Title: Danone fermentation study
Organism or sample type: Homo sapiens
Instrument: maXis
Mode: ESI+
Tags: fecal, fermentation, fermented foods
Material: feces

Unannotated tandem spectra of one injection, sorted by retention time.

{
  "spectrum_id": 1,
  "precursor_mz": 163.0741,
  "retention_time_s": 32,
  "peaks": [[95.0470, 7], [105.0327, 61], [106.0369, 5], [109.0275, 4], [117.0538, 6], [128.0266, 7], [133.9300, 6], [134.9717, 5], [137.9919, 8], [139.0543, 8], [153.0559, 7], [163.0742, 100]]
}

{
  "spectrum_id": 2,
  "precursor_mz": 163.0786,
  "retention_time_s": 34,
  "peaks": [[77.0372, 17], [90.9421, 10], [99.0782, 15], [103.0584, 15], [105.0314, 100], [113.9632, 16], [126.0302, 19], [142.0542, 19], [149.0280, 24], [152.9838, 11], [160.0716, 14]]
}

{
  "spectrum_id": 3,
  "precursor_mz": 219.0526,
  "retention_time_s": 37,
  "peaks": [[105.0317, 100], [106.0332, 8], [112.9925, 16], [115.0083, 7], [116.0331, 7], [118.9240, 8], [125.9825, 7], [127.0719, 7], [135.0305, 9], [137.0907, 5], [146.9935, 8], [151.0246, 10], [152.0393, 10], [159.0831, 7], [160.9894, 7], [172.1380, 9], [172.9497, 8], [173.0471, 9], [179.0035, 7], [179.1039, 8], [185.9811, 8], [189.0432, 18], [195.0495, 50], [197.0159, 10], [204.0559, 33], [205.0661, 7], [206.0643, 10], [207.0520, 16], [209.0715, 21], [213.9779, 8], [215.0215, 35], [216.0353, 10], [217.1078, 16], [219.0531, 6]]
}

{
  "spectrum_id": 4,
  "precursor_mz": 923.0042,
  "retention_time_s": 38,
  "peaks": [[175.9878, 3], [229.9239, 7], [232.9178, 5], [245.9316, 4], [247.9315, 17], [248.9160, 3], [250.9159, 7], [259.9373, 4], [319.9349, 11], [321.9268, 7], [339.9403, 4], [340.9274, 3], [341.9330, 6], [433.9394, 4], [451.9507, 4], [453.9469, 6], [454.9297, 3], [543.9563, 3], [545.9529, 7], [563.9682, 3], [565.9657, 18], [657.9668, 7], [675.9810, 7], [677.9771, 43], [678.9748, 6], [789.9921, 57], [790.9911, 7], [792.0031, 3], [807.9895, 4], [923.0143, 100]]
}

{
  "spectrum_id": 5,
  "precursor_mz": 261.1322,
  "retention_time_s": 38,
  "peaks": [[86.0928, 11], [103.0755, 9], [105.0311, 13], [115.0071, 11], [127.0040, 9], [132.1034, 11], [157.0825, 13], [165.0354, 8], [181.1212, 11], [185.0480, 14], [189.1264, 11], [193.0354, 15], [199.9763, 17], [205.0802, 16], [207.0093, 15], [207.0515, 15], [214.9354, 17], [219.0543, 25], [223.0486, 13], [237.0680, 25], [237.9174, 22], [243.1234, 10], [248.9574, 15], [251.0793, 11], [254.9813, 12], [261.1289, 100]]
}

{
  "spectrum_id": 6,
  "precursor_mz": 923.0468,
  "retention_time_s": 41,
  "peaks": [[229.9227, 17], [236.9598, 5], [245.9369, 13], [247.9314, 30], [248.9128, 10], [250.9103, 14], [256.9608, 5], [299.9272, 9], [317.9415, 5], [319.9333, 6], [321.9253, 12], [339.9483, 6], [341.9348, 10], [431.9450, 8], [433.9434, 14], [453.9503, 16], [454.9342, 7], [545.9655, 14], [563.9789, 6], [565.9594, 30], [566.9437, 9], [655.9689, 8], [657.9662, 16], [659.9879, 6], [677.9768, 65], [678.9937, 8], [789.9901, 100], [790.9950, 12], [809.0137, 6]]
}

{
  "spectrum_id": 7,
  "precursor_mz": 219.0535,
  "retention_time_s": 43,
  "peaks": [[105.0327, 100], [105.0677, 11], [106.0359, 10], [114.0419, 5], [122.0952, 6], [133.0143, 6], [150.9830, 9], [156.9814, 5], [158.0469, 6], [167.0203, 10], [167.0997, 10], [177.0080, 13], [179.0070, 5], [183.1263, 7], [186.2295, 6], [189.0433, 7], [189.1253, 6], [191.0535, 13], [195.0468, 28], [196.0755, 12], [196.9612, 6], [196.9906, 8], [197.0154, 21], [201.0024, 6], [203.9445, 7], [204.0048, 6], [204.0501, 7], [207.0533, 17], [208.0580, 9], [209.0729, 6], [214.9464, 6], [215.0219, 23], [219.0521, 27]]
}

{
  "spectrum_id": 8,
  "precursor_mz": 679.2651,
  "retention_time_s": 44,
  "peaks": [[337.1025, 47], [338.1097, 13], [365.1367, 100], [366.1368, 11]]
}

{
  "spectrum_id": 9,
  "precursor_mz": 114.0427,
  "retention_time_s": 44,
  "peaks": [[85.0652, 12], [90.9460, 100], [95.0793, 20], [97.0382, 14], [100.9422, 12], [108.9572, 25]]
}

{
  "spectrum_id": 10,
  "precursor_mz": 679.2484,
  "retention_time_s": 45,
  "peaks": [[337.1046, 42], [338.1068, 20], [339.1129, 4], [365.0833, 8], [365.1359, 100], [366.1412, 22], [367.1407, 4]]
}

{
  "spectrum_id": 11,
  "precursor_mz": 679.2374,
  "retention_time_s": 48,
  "peaks": [[337.1051, 72], [338.1095, 6], [339.9056, 3], [365.1360, 100], [366.1392, 33], [367.1377, 7], [367.2193, 3], [600.5681, 3]]
}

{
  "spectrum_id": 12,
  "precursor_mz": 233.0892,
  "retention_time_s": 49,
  "peaks": [[95.0487, 39], [103.0396, 27], [105.0325, 100], [132.9524, 26], [149.0147, 37], [164.9829, 60], [166.9783, 27], [173.0816, 26], [177.0601, 22], [178.9860, 38], [185.0086, 35], [209.0669, 74], [214.9759, 30], [215.0234, 70], [217.9697, 29], [218.0659, 27]]
}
